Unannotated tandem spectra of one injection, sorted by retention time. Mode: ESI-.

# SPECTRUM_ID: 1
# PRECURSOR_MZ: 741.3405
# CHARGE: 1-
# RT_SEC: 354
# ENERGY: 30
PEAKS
279.2338 | 4.6
281.2498 | 5.0
325.3127 | 5.6
339.2006 | 100.0
340.2049 | 5.1

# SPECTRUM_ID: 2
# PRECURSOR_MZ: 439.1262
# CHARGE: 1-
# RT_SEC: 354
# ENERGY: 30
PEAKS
99.9263 | 11.7
105.8824 | 4.5
269.0343 | 27.1
270.0344 | 8.6
271.0337 | 6.5
375.1642 | 82.7
376.1705 | 9.0
395.2369 | 5.7
424.1958 | 7.8
439.1234 | 100.0

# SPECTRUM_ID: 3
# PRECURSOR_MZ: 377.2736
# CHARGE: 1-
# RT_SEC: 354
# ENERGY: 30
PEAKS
116.9287 | 100.0
127.9707 | 86.9
320.5512 | 75.1

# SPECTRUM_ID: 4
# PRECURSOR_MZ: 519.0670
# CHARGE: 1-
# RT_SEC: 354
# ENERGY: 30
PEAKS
116.9293 | 60.2
142.9289 | 30.9
209.1037 | 29.8
348.0115 | 46.3
349.0126 | 100.0
372.2886 | 36.6
499.8490 | 38.3

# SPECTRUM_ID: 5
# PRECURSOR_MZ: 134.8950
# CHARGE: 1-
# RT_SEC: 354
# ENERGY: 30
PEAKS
134.0480 | 0.7
134.8665 | 4.2
134.8951 | 100.0
134.9167 | 0.6
134.9222 | 0.7
134.9397 | 0.7

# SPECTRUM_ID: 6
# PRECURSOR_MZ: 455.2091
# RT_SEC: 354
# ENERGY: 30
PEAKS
98.8559 | 5.6
391.2359 | 100.0
409.2461 | 98.3
410.2493 | 12.6
440.1855 | 9.1
455.2098 | 62.7

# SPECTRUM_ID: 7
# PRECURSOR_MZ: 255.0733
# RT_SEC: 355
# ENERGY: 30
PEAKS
51.3283 | 100.0

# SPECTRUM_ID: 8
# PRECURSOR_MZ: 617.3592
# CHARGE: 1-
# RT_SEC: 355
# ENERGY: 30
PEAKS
144.8102 | 2.7
358.2874 | 2.3
382.7257 | 2.5
398.3486 | 2.4
617.3587 | 100.0

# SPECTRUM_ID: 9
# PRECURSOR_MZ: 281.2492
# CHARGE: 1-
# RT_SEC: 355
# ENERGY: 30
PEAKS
149.0104 | 1.2
281.2494 | 100.0

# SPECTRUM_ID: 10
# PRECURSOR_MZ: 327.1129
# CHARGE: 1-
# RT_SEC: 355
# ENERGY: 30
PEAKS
75.0556 | 96.3
115.1438 | 86.3
188.8530 | 93.5
281.2882 | 100.0

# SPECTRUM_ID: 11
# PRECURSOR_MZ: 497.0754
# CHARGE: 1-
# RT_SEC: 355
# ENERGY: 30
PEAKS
94.9812 | 5.6
274.8825 | 9.4
461.0992 | 100.0
462.0998 | 14.8

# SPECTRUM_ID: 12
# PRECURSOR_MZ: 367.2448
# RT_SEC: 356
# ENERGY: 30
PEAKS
128.4345 | 93.9
138.2839 | 99.3
178.3146 | 94.5
184.7664 | 100.0

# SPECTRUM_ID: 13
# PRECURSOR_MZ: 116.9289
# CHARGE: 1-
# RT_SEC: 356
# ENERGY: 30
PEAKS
99.9261 | 2.1
116.9290 | 100.0

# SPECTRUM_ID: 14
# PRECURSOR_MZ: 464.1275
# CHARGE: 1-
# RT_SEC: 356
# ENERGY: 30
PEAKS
61.9886 | 100.0

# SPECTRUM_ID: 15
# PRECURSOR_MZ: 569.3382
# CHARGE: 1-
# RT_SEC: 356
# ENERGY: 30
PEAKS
61.9886 | 4.3
101.5422 | 4.2
391.2352 | 100.0
392.2363 | 9.6

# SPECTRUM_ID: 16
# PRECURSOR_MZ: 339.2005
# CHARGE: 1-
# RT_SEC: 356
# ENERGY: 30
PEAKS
339.0593 | 0.5
339.0938 | 0.8
339.2006 | 100.0
339.2855 | 0.5
339.3091 | 0.7
339.3762 | 0.5

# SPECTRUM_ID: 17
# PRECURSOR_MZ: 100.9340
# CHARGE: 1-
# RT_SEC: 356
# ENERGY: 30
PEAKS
73.0298 | 1.2
100.9340 | 100.0

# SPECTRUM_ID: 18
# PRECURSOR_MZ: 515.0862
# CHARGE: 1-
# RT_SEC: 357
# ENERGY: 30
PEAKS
347.0119 | 100.0
348.0122 | 10.6
461.0990 | 22.0
462.0986 | 4.1
469.2125 | 4.8

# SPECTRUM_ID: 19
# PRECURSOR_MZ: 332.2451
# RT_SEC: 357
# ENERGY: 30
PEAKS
67.6588 | 95.9
76.5088 | 94.6
77.6558 | 85.6
106.1576 | 92.3
122.9499 | 93.3
150.5569 | 100.0
152.2407 | 95.2
262.6160 | 92.6

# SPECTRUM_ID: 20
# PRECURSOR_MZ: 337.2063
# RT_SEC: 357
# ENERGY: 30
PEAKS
96.9605 | 4.0
337.2065 | 100.0

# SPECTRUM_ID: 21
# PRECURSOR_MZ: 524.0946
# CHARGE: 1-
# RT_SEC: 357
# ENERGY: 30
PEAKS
61.9886 | 100.0
158.9491 | 5.5
390.9697 | 6.8
391.2343 | 48.8
392.2391 | 19.4
469.2104 | 10.9

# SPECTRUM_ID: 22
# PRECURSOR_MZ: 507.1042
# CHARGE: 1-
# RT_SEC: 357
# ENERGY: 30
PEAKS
287.0270 | 4.2
329.0015 | 5.5
461.1001 | 100.0
462.1018 | 15.0

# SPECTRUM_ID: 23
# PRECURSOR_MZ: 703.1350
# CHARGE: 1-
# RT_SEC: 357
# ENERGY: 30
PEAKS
109.9804 | 32.0
281.2502 | 43.1
437.0637 | 41.0
457.0674 | 75.5
477.0739 | 80.1
497.0790 | 100.0

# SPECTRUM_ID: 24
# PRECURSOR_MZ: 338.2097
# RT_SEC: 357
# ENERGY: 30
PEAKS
96.9604 | 11.1
122.9761 | 0.7
338.2099 | 100.0

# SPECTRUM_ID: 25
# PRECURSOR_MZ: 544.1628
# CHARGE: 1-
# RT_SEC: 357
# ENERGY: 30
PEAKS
61.9887 | 31.4
272.0935 | 37.7
273.0778 | 100.0
386.0431 | 9.3

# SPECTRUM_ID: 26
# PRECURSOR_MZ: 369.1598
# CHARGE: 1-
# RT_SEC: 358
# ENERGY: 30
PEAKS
58.0465 | 14.4
64.9471 | 19.6
68.9799 | 17.1
82.0884 | 17.3
134.8570 | 16.0
149.0615 | 76.2
150.0652 | 57.5
168.9891 | 92.3
296.7794 | 16.6
323.3331 | 100.0

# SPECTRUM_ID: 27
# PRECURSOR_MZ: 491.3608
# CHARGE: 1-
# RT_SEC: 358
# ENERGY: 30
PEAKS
433.2647 | 100.0
434.2671 | 15.2

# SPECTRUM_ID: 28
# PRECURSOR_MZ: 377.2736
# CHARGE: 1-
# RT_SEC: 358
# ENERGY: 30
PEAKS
66.3545 | 100.0
127.9731 | 87.0
222.0495 | 93.8

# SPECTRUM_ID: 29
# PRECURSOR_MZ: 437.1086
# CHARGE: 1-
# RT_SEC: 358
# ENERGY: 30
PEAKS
66.0863 | 6.2
100.9271 | 6.2
100.9341 | 32.5
116.9289 | 55.5
133.0269 | 6.1
155.9907 | 5.2
180.8908 | 74.9
269.0342 | 100.0
270.0340 | 10.8

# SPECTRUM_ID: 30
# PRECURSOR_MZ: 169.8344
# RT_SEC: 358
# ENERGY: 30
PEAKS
64.9353 | 6.0
98.9581 | 7.2
125.0251 | 18.6
132.8677 | 31.7
134.8657 | 100.0
156.9375 | 6.4
169.8349 | 38.6

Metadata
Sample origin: Chryseobacterium timonianum
Mass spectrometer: Thermo Orbitrap Exploris 120
Sample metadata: group: psychrophile; method: negative ion mode; treatment: psychrophilic isolate inoculated, 6.5 C for 10 days; material: sterilized milk culture; strain: isolate C5; chromatography: Reversed phase; ACQUITY UPLC HSS T3 (150 x 2.1mm,1.8um)
Dataset: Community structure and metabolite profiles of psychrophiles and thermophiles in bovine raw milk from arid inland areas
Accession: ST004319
